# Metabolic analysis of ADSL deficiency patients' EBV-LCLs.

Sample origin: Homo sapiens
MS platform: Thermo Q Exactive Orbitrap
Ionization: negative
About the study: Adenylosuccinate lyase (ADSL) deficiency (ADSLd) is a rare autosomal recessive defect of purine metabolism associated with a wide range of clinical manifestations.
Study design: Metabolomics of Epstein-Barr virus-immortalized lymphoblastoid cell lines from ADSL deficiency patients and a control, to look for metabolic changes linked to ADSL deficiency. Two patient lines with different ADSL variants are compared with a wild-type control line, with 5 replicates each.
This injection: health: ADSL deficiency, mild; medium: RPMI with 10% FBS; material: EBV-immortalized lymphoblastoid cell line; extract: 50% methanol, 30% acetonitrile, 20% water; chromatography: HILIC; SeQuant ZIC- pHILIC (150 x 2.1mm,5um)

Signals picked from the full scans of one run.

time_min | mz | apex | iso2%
11.15 | 449.108 | 2.7e5 | -
11.15 | 266.041 | 2.6e5 | -
11.15 | 322.037 | 1.7e5 | -
11.15 | 365.125 | 1.5e5 | -
11.15 | 328.042 | 1.3e5 | -
11.15 | 337.094 | 1.0e5 | -
11.15 | 548.192 | 9.9e4 | -
11.15 | 98.974 | 9.8e4 | -
11.15 | 229.060 | 7.5e4 | -
11.15 | 155.031 | 5.4e4 | -
11.17 | 226.049 | 3.2e5 | -
11.17 | 125.900 | 3.0e5 | -
11.17 | 132.038 | 1.3e5 | -
11.17 | 243.099 | 8.7e4 | -
11.17 | 155.983 | 6.9e4 | -
11.17 | 260.036 | 6.3e4 | -
11.17 | 198.023 | 6.0e4 | -
11.19 | 118.952 | 2.1e5 | -
11.19 | 131.035 | 1.9e5 | -
11.19 | 471.090 | 1.2e5 | -
11.19 | 94.993 | 9.3e4 | -
11.19 | 245.056 | 6.8e4 | -
11.19 | 152.927 | 6.8e4 | -
11.19 | 173.009 | 6.6e4 | -
11.19 | 167.035 | 5.5e4 | -
11.19 | 307.167 | 5.2e4 | -
11.19 | 278.047 | 5.2e4 | -
11.19 | 225.077 | 5.2e4 | -
11.19 | 163.076 | 5.1e4 | -
11.19 | 166.040 | 5.1e4 | -
11.21 | 350.024 | 1.1e5 | -
11.21 | 244.033 | 1.0e5 | -
11.21 | 306.034 | 9.6e4 | -
11.21 | 230.018 | 6.2e4 | -
11.21 | 186.041 | 6.0e4 | -
11.23 | 207.051 | 7.9e4 | -
11.23 | 372.006 | 6.9e4 | -
11.26 | 96.977 | 4.8e5 | -
11.26 | 104.035 | 3.7e5 | -
11.26 | 80.965 | 3.7e5 | -
11.26 | 131.046 | 3.1e5 | -
11.26 | 118.051 | 2.4e5 | -
11.26 | 154.062 | 1.6e5 | -
11.26 | 184.038 | 8.1e4 | -
11.26 | 141.056 | 7.9e4 | -
11.26 | 343.064 | 6.6e4 | -
11.26 | 147.066 | 6.4e4 | -
11.26 | 190.072 | 5.2e4 | -
11.28 | 144.975 | 6.3e5 | -
11.28 | 382.101 | 4.8e5 | -
11.28 | 304.061 | 1.2e5 | -
11.28 | 219.187 | 9.8e4 | -
11.28 | 218.067 | 6.0e4 | -
11.28 | 158.046 | 5.0e4 | -
11.30 | 95.980 | 6.9e5 | -
11.30 | 112.041 | 2.5e5 | -
11.30 | 236.078 | 1.8e5 | -
11.30 | 133.087 | 9.1e4 | -
11.30 | 190.018 | 7.5e4 | -
11.30 | 207.087 | 6.7e4 | -
11.30 | 219.088 | 6.0e4 | -
11.32 | 300.049 | 4.7e5 | -
11.32 | 334.126 | 3.6e5 | -
11.32 | 124.007 | 3.0e5 | -
11.32 | 404.105 | 3.0e5 | -
11.32 | 117.929 | 2.4e5 | -
11.32 | 135.030 | 1.7e5 | -
11.32 | 363.091 | 1.0e5 | -
11.32 | 377.086 | 8.3e4 | -
11.32 | 250.037 | 6.2e4 | -
11.32 | 262.145 | 6.2e4 | -
11.32 | 194.940 | 5.7e4 | -
11.32 | 123.045 | 5.2e4 | -
11.34 | 319.126 | 4.2e5 | -
11.34 | 156.030 | 8.6e4 | -
11.34 | 127.015 | 5.1e4 | -
11.36 | 190.018 | 8.7e4 | -
11.36 | 84.991 | 6.2e4 | -
11.36 | 109.041 | 5.5e4 | -
11.36 | 170.090 | 5.4e4 | -
11.36 | 94.971 | 5.1e4 | -
11.38 | 100.041 | 3.0e5 | -
11.38 | 166.015 | 1.6e5 | -
11.38 | 122.025 | 1.3e5 | -
11.40 | 164.035 | 2.2e5 | -
11.40 | 171.006 | 2.1e5 | -
11.40 | 140.919 | 1.5e5 | -
11.40 | 229.083 | 1.0e5 | -
11.40 | 155.947 | 7.6e4 | -
11.40 | 140.986 | 7.2e4 | -
11.40 | 251.148 | 5.3e4 | -
11.42 | 174.955 | 3.7e5 | -
11.42 | 203.031 | 1.9e5 | -
11.42 | 146.966 | 1.4e5 | -
11.42 | 252.884 | 1.2e5 | -
11.42 | 132.868 | 1.0e5 | -
11.42 | 185.020 | 7.9e4 | -
11.42 | 283.078 | 5.8e4 | -
11.42 | 264.161 | 5.3e4 | -
11.45 | 154.947 | 7.1e5 | -
11.45 | 73.030 | 5.1e5 | -
11.45 | 228.932 | 4.6e5 | -
11.45 | 142.917 | 1.4e5 | -
11.45 | 176.817 | 1.3e5 | -
11.45 | 233.924 | 1.1e5 | -
11.45 | 219.187 | 1.1e5 | -
11.45 | 400.868 | 9.8e4 | -
11.45 | 94.984 | 9.8e4 | -
11.45 | 224.916 | 7.5e4 | -
11.45 | 158.944 | 5.7e4 | -
11.47 | 274.105 | 2.3e5 | -
11.47 | 178.815 | 1.9e5 | -
11.47 | 254.882 | 1.3e5 | -
11.47 | 180.813 | 9.2e4 | -
11.47 | 222.765 | 9.2e4 | -
11.47 | 134.973 | 6.0e4 | -
11.47 | 394.851 | 5.6e4 | -
11.47 | 226.109 | 5.4e4 | -
11.47 | 350.041 | 5.2e4 | -
11.49 | 224.763 | 9.3e4 | -
11.49 | 206.047 | 7.2e4 | -
11.49 | 253.050 | 6.3e4 | -
11.51 | 137.036 | 7.9e4 | -
11.51 | 169.123 | 6.2e4 | -
11.51 | 134.865 | 6.1e4 | -
11.51 | 145.087 | 5.3e4 | -
11.53 | 173.957 | 5.4e5 | -
11.53 | 125.900 | 2.6e5 | -
11.53 | 312.915 | 7.6e4 | -
11.53 | 183.066 | 5.6e4 | -
11.55 | 193.035 | 3.4e5 | -
11.55 | 103.004 | 2.7e5 | -
11.55 | 487.101 | 1.5e5 | -
11.55 | 208.935 | 7.7e4 | -
11.55 | 268.925 | 7.5e4 | -
11.55 | 140.035 | 7.0e4 | -
11.55 | 345.011 | 6.5e4 | -
11.57 | 129.019 | 6.0e5 | -
11.57 | 184.968 | 2.8e5 | -
11.57 | 558.065 | 2.4e5 | -
11.57 | 103.040 | 2.4e5 | -
11.57 | 188.939 | 2.4e5 | -
11.57 | 259.023 | 1.4e5 | -
11.57 | 179.046 | 1.2e5 | -
11.57 | 206.950 | 1.2e5 | -
11.57 | 328.879 | 8.6e4 | -
11.57 | 203.067 | 8.0e4 | -
11.57 | 120.046 | 7.3e4 | -
11.57 | 252.169 | 5.0e4 | -
11.59 | 125.900 | 2.3e5 | -
11.59 | 166.957 | 1.8e5 | -
11.59 | 171.041 | 6.3e4 | -
11.59 | 227.129 | 5.5e4 | -
11.59 | 258.038 | 5.1e4 | -
11.61 | 429.059 | 1.9e5 | -
11.61 | 94.993 | 1.0e5 | -
11.61 | 209.067 | 6.6e4 | -
11.63 | 201.038 | 4.3e5 | -
11.63 | 168.991 | 4.2e5 | -
11.63 | 87.009 | 3.4e5 | -
11.63 | 241.031 | 2.6e5 | -
11.63 | 269.088 | 1.0e5 | -
11.63 | 313.045 | 7.4e4 | -
11.63 | 307.003 | 7.2e4 | -
11.63 | 257.034 | 6.3e4 | -
11.63 | 97.029 | 6.0e4 | -
11.63 | 219.207 | 5.7e4 | -
11.63 | 94.990 | 5.4e4 | -
11.66 | 417.189 | 3.4e5 | -
11.66 | 349.162 | 3.0e5 | -
11.66 | 225.062 | 2.5e5 | -
11.66 | 222.062 | 2.1e5 | -
11.66 | 221.012 | 2.0e5 | -
11.66 | 239.023 | 1.7e5 | -
11.66 | 99.009 | 1.4e5 | -
11.66 | 177.040 | 1.4e5 | -
11.66 | 141.019 | 1.1e5 | -
11.66 | 245.028 | 1.0e5 | -
11.66 | 159.030 | 1.0e5 | -
11.66 | 239.129 | 8.4e4 | -
11.66 | 220.083 | 7.7e4 | -
11.66 | 245.103 | 6.6e4 | -
11.66 | 371.066 | 5.6e4 | -
11.66 | 183.103 | 5.4e4 | -
11.66 | 284.099 | 5.0e4 | -
11.68 | 258.982 | 4.8e5 | 101
11.68 | 263.038 | 2.1e5 | -
11.68 | 193.072 | 1.7e5 | -
11.68 | 278.982 | 1.4e5 | -
11.68 | 125.024 | 1.4e5 | -
11.68 | 219.048 | 1.2e5 | -
11.68 | 239.077 | 9.5e4 | -
11.68 | 639.049 | 8.9e4 | -
11.68 | 223.046 | 7.8e4 | -
11.68 | 187.098 | 7.1e4 | -
11.68 | 253.145 | 6.5e4 | -
11.68 | 317.000 | 6.5e4 | -
11.68 | 233.067 | 5.6e4 | -
11.68 | 125.061 | 5.5e4 | -
11.68 | 158.046 | 5.4e4 | -
